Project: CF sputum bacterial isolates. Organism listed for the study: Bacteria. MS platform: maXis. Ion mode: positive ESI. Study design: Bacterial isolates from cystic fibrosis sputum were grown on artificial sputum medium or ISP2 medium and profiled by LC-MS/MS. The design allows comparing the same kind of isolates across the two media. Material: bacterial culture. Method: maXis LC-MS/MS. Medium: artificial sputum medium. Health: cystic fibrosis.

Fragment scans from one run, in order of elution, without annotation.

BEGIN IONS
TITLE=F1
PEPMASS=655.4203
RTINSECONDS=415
133.0787 11
155.0916 11
184.0702 13
293.1696 84
294.1692 14
329.3605 10
332.7015 13
379.6598 12
385.2329 100
418.0023 10
418.1407 11
453.2453 13
490.8882 10
653.4263 14
END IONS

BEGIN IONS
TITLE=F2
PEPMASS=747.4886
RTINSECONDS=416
135.1154 9
184.0682 15
194.9952 10
214.8636 7
308.2902 8
371.7007 7
385.2330 100
386.2353 33
387.2320 11
388.2439 9
399.2162 14
402.2732 7
497.3582 7
606.5493 17
END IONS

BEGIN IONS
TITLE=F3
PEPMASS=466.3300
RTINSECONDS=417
98.9856 20
111.0722 17
173.0177 19
215.0301 21
268.0045 19
284.0876 19
294.3122 100
295.3206 21
296.3215 26
312.3214 29
463.2267 20
463.3040 43
463.7638 22
464.2996 31
END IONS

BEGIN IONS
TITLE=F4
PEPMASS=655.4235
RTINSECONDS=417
131.0690 21
188.0979 23
245.1414 23
293.1676 34
303.2148 23
309.1294 23
380.7657 26
385.2292 100
386.2434 40
512.3651 21
524.8880 23
543.1952 22
552.2373 22
599.2396 32
END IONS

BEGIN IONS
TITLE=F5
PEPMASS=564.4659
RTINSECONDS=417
173.0727 17
175.0992 18
181.0596 17
185.0732 20
270.2723 100
271.2834 18
285.2457 18
289.9219 16
321.2056 19
323.2012 24
343.7995 19
377.1948 22
391.1743 17
414.7914 17
END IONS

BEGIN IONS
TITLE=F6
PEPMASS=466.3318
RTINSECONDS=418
85.0696 27
175.9824 28
184.0721 59
218.1427 25
232.1996 25
294.3112 100
309.3046 25
312.3238 53
313.3263 29
318.0820 27
346.1832 26
358.1225 24
429.2720 25
463.2844 30
END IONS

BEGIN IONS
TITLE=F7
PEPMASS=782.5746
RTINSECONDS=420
141.1058 34
184.0690 100
221.1355 28
314.7272 28
340.3042 28
385.2287 44
419.1792 45
420.1783 45
421.2386 48
478.3240 44
509.8198 26
599.5057 33
723.4824 31
782.5718 56
END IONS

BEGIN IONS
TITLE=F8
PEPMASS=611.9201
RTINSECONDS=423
103.0669 57
125.1266 61
133.0764 99
188.1032 55
233.1278 63
290.1588 66
337.1599 57
356.1819 61
371.2520 57
452.8346 60
494.2927 65
600.9252 62
609.3279 100
610.3229 71
END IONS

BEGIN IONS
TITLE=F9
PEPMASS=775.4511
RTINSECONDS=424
160.9994 4
263.1921 4
313.1803 13
379.4392 3
399.1712 3
399.2146 100
400.0223 3
400.2147 18
401.2100 9
415.1858 4
415.2211 3
416.1879 3
462.2656 3
625.2501 3
END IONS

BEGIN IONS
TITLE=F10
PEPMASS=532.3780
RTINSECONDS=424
121.0893 20
153.1208 21
173.0727 21
185.0461 24
186.0733 21
253.0953 23
256.2545 22
260.1451 23
330.1557 20
347.1498 25
460.3128 21
473.2990 100
475.3347 20
530.3262 24
END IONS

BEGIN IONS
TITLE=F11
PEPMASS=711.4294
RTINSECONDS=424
159.0037 28
186.0706 27
277.1025 30
313.1700 68
324.9311 27
349.1752 98
349.2660 27
350.1769 53
351.1797 54
351.2514 31
363.2421 27
383.7415 28
385.2320 81
399.2142 100
END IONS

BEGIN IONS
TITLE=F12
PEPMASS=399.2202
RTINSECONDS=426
121.0215 13
157.9953 25
159.0026 100
163.0142 25
266.0151 13
313.0454 16
313.1726 28
313.2887 17
317.1814 14
339.2223 20
340.2245 17
355.2136 16
383.3345 24
384.3539 14
END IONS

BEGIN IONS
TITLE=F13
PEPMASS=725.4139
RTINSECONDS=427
175.9957 13
184.0665 14
200.1382 12
313.1806 21
314.2050 14
350.4049 12
352.2718 12
365.1680 12
385.2320 14
399.2128 100
400.2217 73
401.2085 14
551.5056 13
666.4755 19
END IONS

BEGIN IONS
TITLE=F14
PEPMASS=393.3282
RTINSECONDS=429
93.0612 20
129.9848 17
176.9948 17
181.2177 19
219.2048 18
223.0985 18
233.0615 21
290.2848 18
307.8717 21
331.2160 17
348.7794 19
355.2201 27
373.2257 17
393.3241 100
END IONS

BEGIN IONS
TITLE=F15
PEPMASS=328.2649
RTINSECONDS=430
76.0615 13
94.9556 14
119.0759 21
121.1003 12
157.0979 15
159.0641 13
172.0702 17
202.8948 16
205.0999 14
207.0935 14
207.1193 14
256.1687 14
326.3744 13
328.2612 100
END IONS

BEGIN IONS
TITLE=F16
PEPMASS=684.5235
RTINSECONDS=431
104.0999 8
172.1267 7
172.9551 7
198.8793 7
230.1185 7
310.2677 7
322.2689 23
323.1300 7
323.2635 12
385.2340 100
386.2370 32
389.2450 8
581.0441 7
641.1202 7
END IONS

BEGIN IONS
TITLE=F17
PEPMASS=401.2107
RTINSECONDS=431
102.0838 57
172.9446 56
211.0808 57
215.0653 64
224.1130 57
225.1608 68
258.0445 79
259.0939 70
320.2040 56
322.2129 57
338.3289 62
340.3483 70
370.7431 66
399.3092 100
END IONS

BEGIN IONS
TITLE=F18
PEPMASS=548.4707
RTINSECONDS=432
109.0974 27
119.0812 26
157.0928 26
185.1166 34
219.1667 46
231.1124 32
267.0901 30
269.2045 26
270.2725 100
294.1550 30
356.2236 42
379.1449 27
522.3297 28
533.1661 28
END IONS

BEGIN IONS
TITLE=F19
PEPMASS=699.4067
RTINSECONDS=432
159.0841 9
184.0690 64
283.1663 7
289.1502 8
294.3393 8
334.2447 7
337.1547 10
340.2857 11
385.2314 100
386.2343 35
386.3134 7
392.2100 8
466.7895 8
507.1278 8
END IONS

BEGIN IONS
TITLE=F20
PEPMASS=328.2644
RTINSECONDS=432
68.0141 7
117.0610 7
119.0791 6
128.0413 7
129.0473 9
129.0619 6
172.0710 23
185.0790 9
186.0516 8
186.0842 7
240.9295 9
291.1599 6
326.2432 18
328.2602 100
END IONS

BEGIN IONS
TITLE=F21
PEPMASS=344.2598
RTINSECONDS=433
118.9402 36
127.1042 37
129.0609 58
158.0844 39
159.0013 37
159.0612 100
163.0127 38
184.0623 45
214.1121 55
235.1160 40
282.2163 37
324.1534 37
337.2061 38
344.2599 94
END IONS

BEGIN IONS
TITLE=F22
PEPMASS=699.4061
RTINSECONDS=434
132.0320 10
184.0672 78
240.2413 9
264.2332 9
302.2422 9
328.2642 9
333.2473 10
338.1530 11
381.7215 11
385.2347 100
386.2351 30
387.2454 11
423.0414 10
425.6891 9
END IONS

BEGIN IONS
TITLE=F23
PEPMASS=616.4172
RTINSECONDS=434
118.0651 19
128.9524 19
189.0679 20
256.3087 22
302.2403 100
303.2455 30
321.2362 33
335.2325 35
337.1038 29
337.1528 80
355.2162 30
357.2307 20
484.7721 22
510.2643 20
END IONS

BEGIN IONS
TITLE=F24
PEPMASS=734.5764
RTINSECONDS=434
82.0758 11
184.0686 100
185.0702 25
259.9077 15
265.2432 11
347.2351 13
369.2465 12
377.2657 16
385.2357 20
409.6817 13
428.1226 16
471.1884 14
539.8619 11
565.5157 14
END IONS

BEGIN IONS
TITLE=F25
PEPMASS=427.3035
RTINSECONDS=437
97.0668 34
121.0607 35
150.1269 29
157.0801 35
184.0745 30
186.1029 32
229.0061 38
256.2665 100
314.8783 32
344.1989 30
359.2598 30
384.2381 34
385.2311 32
386.2315 34
END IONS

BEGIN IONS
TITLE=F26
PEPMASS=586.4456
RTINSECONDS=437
110.0929 21
211.0948 19
256.2573 21
270.2729 100
271.2785 21
284.2991 22
339.2510 17
340.2227 18
367.1246 19
425.3478 17
457.0100 16
505.3543 16
530.3728 29
586.4399 38
END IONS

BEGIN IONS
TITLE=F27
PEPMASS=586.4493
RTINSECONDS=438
135.1107 48
161.1279 60
219.1659 48
223.0979 58
256.2592 99
270.2798 76
271.2758 70
283.7217 51
284.2906 72
444.1925 50
478.2401 49
486.7662 75
581.3350 53
586.4429 100
END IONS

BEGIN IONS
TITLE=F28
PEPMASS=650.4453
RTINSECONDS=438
133.0763 29
159.0762 19
184.0674 100
185.0717 34
203.0926 18
339.2471 22
369.0546 22
369.1838 41
385.2281 39
420.2340 19
434.3395 19
439.7798 20
529.7526 25
563.3394 21
END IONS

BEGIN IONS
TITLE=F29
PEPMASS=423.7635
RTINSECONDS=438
109.0951 55
120.0753 53
167.0738 50
200.1517 52
230.1631 75
288.9138 100
291.1626 50
341.3170 51
347.2085 55
351.1828 63
385.2284 74
386.2335 94
407.2642 50
421.3189 53
END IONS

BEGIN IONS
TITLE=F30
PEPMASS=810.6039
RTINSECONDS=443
135.0046 16
183.0247 12
184.0687 100
185.0138 15
188.0681 13
243.9469 16
323.1942 13
385.2397 14
437.1439 13
449.3619 13
632.7750 14
742.4855 14
808.5839 14
810.6051 29
END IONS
